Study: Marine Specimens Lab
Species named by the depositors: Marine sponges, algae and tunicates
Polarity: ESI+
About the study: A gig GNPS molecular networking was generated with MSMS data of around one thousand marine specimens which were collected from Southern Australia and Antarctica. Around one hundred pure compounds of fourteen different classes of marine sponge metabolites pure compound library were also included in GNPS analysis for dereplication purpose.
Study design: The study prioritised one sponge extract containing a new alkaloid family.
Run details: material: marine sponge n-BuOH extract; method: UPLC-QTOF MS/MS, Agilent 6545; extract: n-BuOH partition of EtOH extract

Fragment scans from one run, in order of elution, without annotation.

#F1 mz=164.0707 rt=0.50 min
strong (>30%): 65.0564 93.0537
medium (5-30%): 121.0501 94.0581 66.0602
weak (<5%): 107.0692 70.9610 95.0589

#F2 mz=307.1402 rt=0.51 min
strong (>30%): 120.0659 73.0474
medium (5-30%): 201.0978 175.1026 121.0687 149.0934 121.0505 177.0862 203.1154 122.0795 55.0348 148.0959 202.1071
weak (<5%): 147.0793 132.0658 55.0468 148.0611 56.0655 150.0982 65.0571 217.1283 161.0949

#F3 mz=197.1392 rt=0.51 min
strong (>30%): 55.0713 82.0843
medium (5-30%): 109.0965 81.0636 54.0509 110.0782 83.0893 124.0952 110.1003 123.0880 94.0472 84.0622 99.1179 56.0736 58.0852
weak (<5%): 107.1077 172.1029 53.0419 169.0789 132.0651 52.0332 166.0824

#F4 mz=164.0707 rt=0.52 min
strong (>30%): 65.0567 93.0528
medium (5-30%): 121.0536 94.0570 66.0593 77.0549 51.0389 120.1032
weak (<5%): 123.0501 121.1108 78.0537 64.0155 57.9505 107.0698

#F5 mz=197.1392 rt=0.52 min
strong (>30%): 82.0854 83.0888 55.0718
medium (5-30%): 109.0983 99.1125 151.1203 81.0665 124.0969 63.0384 54.0496 84.0981 81.0878 181.0853 100.0961 93.0802 95.0117 56.0672 96.1001 167.0998 92.9951
weak (<5%): 118.0832 115.0781

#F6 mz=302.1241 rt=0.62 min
strong (>30%): 144.0670 60.0739
medium (5-30%): 145.0702 116.0724
weak (<5%): 94.0867 55.0466 89.0572 143.1024 107.0693 128.9919

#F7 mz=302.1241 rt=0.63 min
strong (>30%): 144.0671 60.0738
medium (5-30%): 145.0702 116.0736 130.0857 121.0485
weak (<5%): 107.0723 136.0733 89.0586 135.0868 120.0622 245.1750 164.0784 139.9335 134.0802 198.9860 285.1396 194.1189 160.1158 170.0674 150.9739 142.1109

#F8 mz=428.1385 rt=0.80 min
strong (>30%): 60.0742 203.1157 110.0807 204.1228 111.0874 107.0709
medium (5-30%): 134.0847 161.0941 294.1400 135.0872 185.0912 176.1025 171.0810 289.1206 57.0628 201.1123 119.0679 118.1068 108.0718 320.1567 120.0631 228.1102

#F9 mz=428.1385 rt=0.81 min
strong (>30%): 60.0741 203.1177 111.0878
medium (5-30%): 204.1263 110.0802 121.0505 161.0973 107.0747 171.0780 121.0836 134.0835 77.0263 145.0845 236.0920 277.1209 132.0676 320.1574 201.1115 146.0794 79.0722 109.0749 203.8783

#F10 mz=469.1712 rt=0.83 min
strong (>30%): 227.1162 158.0819 157.0999
medium (5-30%): 132.0682 182.0937 173.0932 86.0555 226.0833 210.0879 228.1230 112.0690 130.0879 200.1037 198.0905 60.0738 159.0854 181.0972 199.1199 146.0817 314.1575 183.0802 249.0991

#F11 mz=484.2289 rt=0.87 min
strong (>30%): 242.1151 112.0841 121.0504
medium (5-30%): 257.1266 214.0968 243.1180 137.0791 240.0991 227.1126 215.1036 274.1248 120.0659 161.0938 60.0736 154.1071 280.1331 107.0690 128.0761 83.0653 110.0693 256.1214 228.1218

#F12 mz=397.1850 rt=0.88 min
strong (>30%): 306.0921 263.0627 307.0958 264.0728 172.0554 305.0826
medium (5-30%): 277.0716 147.0353 188.0596 290.0782 174.0471 201.0556 319.0988 291.0891 84.0610 60.0413 186.0439 107.0324 130.1404 238.0633 133.0307 282.0935
